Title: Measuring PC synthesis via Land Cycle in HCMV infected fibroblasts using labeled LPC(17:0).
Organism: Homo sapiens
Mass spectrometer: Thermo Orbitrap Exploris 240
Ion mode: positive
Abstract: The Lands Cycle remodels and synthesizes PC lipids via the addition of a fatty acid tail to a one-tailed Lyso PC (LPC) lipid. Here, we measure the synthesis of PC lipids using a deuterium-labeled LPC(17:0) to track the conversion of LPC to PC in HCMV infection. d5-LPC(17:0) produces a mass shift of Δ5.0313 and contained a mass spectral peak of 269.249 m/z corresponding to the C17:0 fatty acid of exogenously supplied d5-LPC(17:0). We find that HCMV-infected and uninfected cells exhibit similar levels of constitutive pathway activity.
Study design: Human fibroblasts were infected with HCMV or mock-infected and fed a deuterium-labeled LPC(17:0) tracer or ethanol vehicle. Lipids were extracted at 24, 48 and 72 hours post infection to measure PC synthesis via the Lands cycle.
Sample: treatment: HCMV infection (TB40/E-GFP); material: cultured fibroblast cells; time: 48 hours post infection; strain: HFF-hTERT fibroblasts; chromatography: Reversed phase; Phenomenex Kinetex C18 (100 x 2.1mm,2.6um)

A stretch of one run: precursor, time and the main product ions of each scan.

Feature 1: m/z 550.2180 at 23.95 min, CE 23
m/z;Intensity [%]
61.4464;87.3
77.4047;89.5
78.2127;82.6
91.4722;96.6
95.8477;100.0
224.5277;84.7
241.9848;95.4
320.1975;86.3

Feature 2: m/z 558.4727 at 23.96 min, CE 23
m/z;Intensity [%]
105.9531;87.7
107.1457;90.8
155.1787;94.4
194.2384;97.3
247.1848;100.0

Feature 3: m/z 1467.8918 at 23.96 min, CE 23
m/z;Intensity [%]
157.8593;67.2
199.9504;80.7
232.9610;68.3
509.5374;69.5
644.9032;75.9
668.4437;77.1
1118.3335;100.0
1245.0284;87.6

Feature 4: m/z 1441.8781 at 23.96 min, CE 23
m/z;Intensity [%]
163.2946;95.8
236.5675;97.9
522.4338;100.0

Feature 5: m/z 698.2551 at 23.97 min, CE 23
m/z;Intensity [%]
92.9545;61.0
122.9242;55.2
225.0424;64.8
239.0946;66.1
283.2904;66.6
295.1021;100.0
369.1213;72.3
655.3297;54.0

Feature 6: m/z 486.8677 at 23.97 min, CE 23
m/z;Intensity [%]
65.1518;86.8
70.0890;82.0
98.5451;100.0
108.4037;85.6
112.7979;90.7
119.4059;90.2
124.9890;86.6
176.3173;85.6
257.4542;84.9
273.2744;83.7
293.6630;90.8
437.5948;85.3

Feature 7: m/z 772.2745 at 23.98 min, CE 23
m/z;Intensity [%]
171.9361;89.3
438.2518;98.0
592.0485;100.0
687.5758;92.1

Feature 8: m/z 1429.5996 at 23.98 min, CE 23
m/z;Intensity [%]
202.0517;86.0
209.9715;84.5
216.0079;78.7
692.8974;78.4
746.5461;76.4
1372.7355;83.3
1399.2688;100.0
1413.6056;90.2

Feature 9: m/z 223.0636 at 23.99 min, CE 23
m/z;Intensity [%]
54.4365;15.8
59.5423;14.4
73.5265;12.9
74.3459;14.0
218.7854;16.5
223.0639;100.0

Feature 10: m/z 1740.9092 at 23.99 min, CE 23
m/z;Intensity [%]
150.1486;88.0
150.5047;78.9
150.9368;77.8
289.2890;87.6
528.5090;100.0
609.7972;83.7
954.2734;96.2
965.2056;96.0
1624.4075;97.6

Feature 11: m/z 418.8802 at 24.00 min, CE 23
m/z;Intensity [%]
151.9628;52.8
272.2404;58.3
276.3038;50.7
350.8910;100.0
352.0910;56.5

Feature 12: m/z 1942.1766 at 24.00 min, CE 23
m/z;Intensity [%]
150.6080;68.3
160.5923;72.5
165.9766;69.9
264.7350;73.2
283.3022;76.0
286.5886;74.1
361.8467;84.6
379.6933;75.8
383.0733;78.8
384.5214;89.7
464.8677;74.3
646.3054;96.4
773.2233;100.0
1085.2123;82.3

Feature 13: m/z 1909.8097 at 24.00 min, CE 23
m/z;Intensity [%]
178.2029;91.5
189.1463;80.8
194.7241;85.4
216.0846;84.6
228.3115;81.4
619.7064;80.2
966.2455;100.0
1864.6677;98.8

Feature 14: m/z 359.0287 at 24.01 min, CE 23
m/z;Intensity [%]
55.7633;85.8
89.2119;85.1
90.0642;90.3
187.7964;100.0

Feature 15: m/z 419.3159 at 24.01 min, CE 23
m/z;Intensity [%]
57.0271;45.1
91.0592;47.2
114.9093;54.6
154.0307;48.4
169.0324;54.9
202.0887;100.0
244.9823;59.6
414.2838;51.1

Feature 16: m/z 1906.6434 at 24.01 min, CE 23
m/z;Intensity [%]
264.3893;92.8
304.9235;86.2
318.6449;86.2
1035.4427;100.0
1606.0122;95.7

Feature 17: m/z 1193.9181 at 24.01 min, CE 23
m/z;Intensity [%]
135.0979;70.4
135.1055;67.7
178.0672;60.4
260.8306;64.2
331.9999;68.1
613.1003;70.3
967.0505;100.0
1182.4783;73.5

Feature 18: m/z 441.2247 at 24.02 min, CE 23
m/z;Intensity [%]
69.0861;3.8
79.0672;4.8
112.9367;4.0
119.9605;4.7
256.1800;4.1
341.7924;4.5
344.7432;4.1
397.1797;4.5
441.2243;100.0

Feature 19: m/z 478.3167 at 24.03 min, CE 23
m/z;Intensity [%]
92.0378;100.0
123.0889;96.4
142.9039;82.6
151.8390;91.0
384.3467;87.2

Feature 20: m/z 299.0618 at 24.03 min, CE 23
m/z;Intensity [%]
65.0244;78.8
72.9930;84.3
73.9106;86.9
138.9768;94.0
155.1453;76.5
174.1942;75.3
281.0503;89.3
299.0630;100.0

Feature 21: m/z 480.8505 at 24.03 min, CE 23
m/z;Intensity [%]
64.0543;79.3
75.0540;78.8
157.8067;80.5
282.9056;96.6
338.0727;100.0

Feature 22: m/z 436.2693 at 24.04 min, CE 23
m/z;Intensity [%]
61.7960;100.0
88.6730;98.8
88.8834;98.5
132.1822;88.9
226.5026;94.5

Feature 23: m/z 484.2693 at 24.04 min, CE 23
m/z;Intensity [%]
62.1666;73.7
62.8601;64.2
63.4324;70.4
67.5796;64.1
77.2660;63.8
83.1636;62.2
94.2700;68.0
167.5040;67.3
287.5814;70.3
347.7750;69.1
386.5007;58.9
484.2751;100.0

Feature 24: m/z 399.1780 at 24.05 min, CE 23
m/z;Intensity [%]
63.9819;2.5
266.9783;2.7
341.1251;2.5
399.1777;100.0

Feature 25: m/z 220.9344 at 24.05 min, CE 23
m/z;Intensity [%]
90.9768;100.0
94.0933;18.8
142.1521;17.0

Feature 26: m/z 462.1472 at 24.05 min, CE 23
m/z;Intensity [%]
50.9782;85.5
90.8865;92.5
118.0691;88.9
297.0773;96.4
455.7264;100.0

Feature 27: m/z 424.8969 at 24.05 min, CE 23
m/z;Intensity [%]
54.0790;86.5
57.9511;83.5
275.7210;100.0

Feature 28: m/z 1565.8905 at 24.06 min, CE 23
m/z;Intensity [%]
157.6530;79.9
177.4427;85.4
219.9516;73.0
223.1712;76.0
296.6399;85.1
345.1080;82.6
364.9340;92.1
575.5348;100.0
1031.7074;90.4

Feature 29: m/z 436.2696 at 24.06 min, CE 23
m/z;Intensity [%]
52.9750;47.3
53.9424;48.7
84.9944;57.7
86.9501;51.8
108.0438;58.1
151.9538;48.1
165.8933;44.3
168.8514;53.6
202.0656;100.0
275.8747;55.8

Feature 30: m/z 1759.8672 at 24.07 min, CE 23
m/z;Intensity [%]
168.1201;82.9
206.1115;78.7
259.9121;92.1
262.1919;84.6
281.8500;83.2
408.6187;84.3
417.2112;86.1
434.8302;98.1
463.4521;95.6
489.4358;79.6
694.1279;82.3
951.1448;92.0
1581.6838;100.0

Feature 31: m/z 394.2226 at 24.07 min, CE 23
m/z;Intensity [%]
92.8872;98.1
203.0709;100.0
205.1066;97.4

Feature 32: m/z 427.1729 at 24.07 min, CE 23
m/z;Intensity [%]
61.0128;25.1
67.9128;22.2
179.8602;25.3
309.8967;23.6
358.2952;24.4
427.1729;100.0

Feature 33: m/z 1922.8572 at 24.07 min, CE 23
m/z;Intensity [%]
232.9531;80.9
323.7682;100.0
420.5626;73.3
927.1048;73.3
1075.2843;73.4
1523.1927;76.2
1673.1979;78.8
1725.6562;81.8
1888.7369;73.8

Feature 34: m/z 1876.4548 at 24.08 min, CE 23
m/z;Intensity [%]
166.3956;86.0
172.5128;88.5
182.5971;97.5
213.5776;89.6
252.0783;100.0
495.5033;90.7
1221.4698;94.2
1413.2825;97.0

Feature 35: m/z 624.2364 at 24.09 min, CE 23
m/z;Intensity [%]
66.9764;90.2
86.0288;84.2
105.9159;82.0
161.2037;81.7
260.8555;85.5
288.0326;76.4
295.1039;100.0
555.2480;93.0

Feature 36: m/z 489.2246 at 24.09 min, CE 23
m/z;Intensity [%]
60.8950;7.5
65.0273;8.3
68.0564;8.5
88.9841;7.2
207.8490;8.1
489.2239;100.0

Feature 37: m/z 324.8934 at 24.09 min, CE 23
m/z;Intensity [%]
50.5599;79.3
52.5370;81.2
59.4999;80.5
114.7716;78.1
153.6866;90.3
161.4473;83.0
177.3513;99.1
198.9938;100.0

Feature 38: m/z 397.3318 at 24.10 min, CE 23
m/z;Intensity [%]
51.0913;48.9
51.6312;43.3
59.7577;40.4
63.1689;44.3
82.2725;45.3
88.1034;43.1
90.3627;44.0
98.8055;43.5
108.7508;40.1
164.7026;44.5
397.3321;100.0

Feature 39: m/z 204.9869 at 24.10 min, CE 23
m/z;Intensity [%]
88.9783;17.0
123.9375;16.3
136.8254;13.2
204.9870;100.0

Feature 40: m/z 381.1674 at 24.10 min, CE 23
m/z;Intensity [%]
127.8397;5.2
135.0015;5.9
167.0263;5.9
323.1748;6.6
381.1668;100.0

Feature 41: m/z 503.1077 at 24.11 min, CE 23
m/z;Intensity [%]
108.0144;24.7
141.1360;21.8
167.0555;42.9
202.0657;40.3
241.7469;21.6
281.0516;24.3
299.0620;100.0
359.0284;41.0
399.9809;25.0
413.3291;27.3
415.0367;66.8

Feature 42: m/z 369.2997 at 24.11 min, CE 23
m/z;Intensity [%]
58.6993;24.8
73.2728;26.0
88.9782;35.2
122.7971;24.2
146.2312;31.5
236.3401;25.4
316.4742;22.9
369.2999;100.0

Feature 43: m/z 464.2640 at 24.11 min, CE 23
m/z;Intensity [%]
145.0372;98.4
322.7906;92.7
345.7673;100.0
362.0014;83.7
439.3640;83.2

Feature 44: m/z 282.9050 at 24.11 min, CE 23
m/z;Intensity [%]
62.6995;73.7
75.2270;88.7
84.0144;74.1
96.2171;89.0
106.2003;86.6
159.7578;84.2
169.1407;84.0
219.2957;100.0
221.3585;75.3

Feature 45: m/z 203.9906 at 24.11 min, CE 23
m/z;Intensity [%]
48.8775;16.4
49.2271;14.3
52.5791;17.9
76.8637;16.3
85.4387;16.6
93.8877;15.9
112.5656;15.9
132.6211;14.3
203.9913;100.0

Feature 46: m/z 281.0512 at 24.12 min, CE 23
m/z;Intensity [%]
86.9344;36.3
107.0246;47.1
206.2041;38.4
277.9489;40.0
281.0506;100.0

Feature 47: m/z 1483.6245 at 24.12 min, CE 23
m/z;Intensity [%]
159.5959;78.7
160.7122;77.3
161.5693;75.9
303.8553;93.2
606.4998;93.6
753.4346;100.0

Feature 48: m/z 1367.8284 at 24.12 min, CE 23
m/z;Intensity [%]
202.0888;100.0
228.7593;60.9
386.0171;59.0
403.1539;63.9
671.5391;59.3
809.0033;69.2
856.4112;62.5
1190.7169;64.6
1216.0076;68.5

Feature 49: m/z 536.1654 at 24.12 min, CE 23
m/z;Intensity [%]
69.0741;31.2
259.9038;31.2
281.0520;61.8
299.0618;100.0
299.3310;28.5
360.7604;31.6
415.0364;63.1

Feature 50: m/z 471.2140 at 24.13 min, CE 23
m/z;Intensity [%]
62.9323;26.5
83.9217;31.4
129.0522;31.3
317.9506;34.2
471.2134;100.0

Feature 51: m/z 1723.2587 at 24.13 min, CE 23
m/z;Intensity [%]
210.9361;73.2
351.2127;75.2
397.6599;98.3
438.1902;100.0
728.9015;73.1
1310.4894;88.9
1622.7836;82.6

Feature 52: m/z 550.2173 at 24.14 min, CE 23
m/z;Intensity [%]
67.0580;88.8
101.2385;83.3
126.6816;89.6
139.9268;79.0
165.5229;81.8
349.9086;100.0

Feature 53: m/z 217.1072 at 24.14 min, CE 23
m/z;Intensity [%]
57.0095;21.4
91.0883;22.7
155.0706;49.0
190.1278;21.1
202.0657;41.4
217.1068;100.0

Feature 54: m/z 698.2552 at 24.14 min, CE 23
m/z;Intensity [%]
96.9724;44.5
221.0842;44.6
231.7398;44.2
239.0953;85.9
295.1024;100.0
369.1217;99.3

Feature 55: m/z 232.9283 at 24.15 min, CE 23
m/z;Intensity [%]
55.0601;75.9
177.0705;100.0
190.1324;66.5
203.0712;77.4

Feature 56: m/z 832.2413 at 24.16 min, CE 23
m/z;Intensity [%]
94.0929;8.3
149.0103;9.1
239.0950;20.3
278.7790;8.6
281.0521;14.1
299.0622;35.9
328.3325;8.9
333.9631;8.5
355.0700;100.0
359.0288;17.9
363.0172;8.1
415.0365;16.5
429.0856;14.9
503.1094;19.6

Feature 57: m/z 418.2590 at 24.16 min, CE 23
m/z;Intensity [%]
53.9723;83.8
62.9227;70.1
88.9782;100.0
103.9834;66.9
115.9042;67.1
116.0802;73.3
126.9481;67.2

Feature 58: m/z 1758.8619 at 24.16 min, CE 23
m/z;Intensity [%]
167.9713;84.5
406.2135;95.8
620.5345;85.3
696.0662;89.1
702.6276;90.1
1606.9037;100.0

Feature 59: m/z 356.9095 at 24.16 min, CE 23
m/z;Intensity [%]
53.7763;80.7
59.8224;76.2
62.9983;70.0
63.1162;82.4
139.4601;86.0
176.4137;84.7
285.3599;100.0

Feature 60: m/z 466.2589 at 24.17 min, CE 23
m/z;Intensity [%]
86.8728;97.0
315.8298;86.7
339.1854;83.8
369.7366;100.0
380.2181;84.7
406.9541;96.5
425.8409;86.9
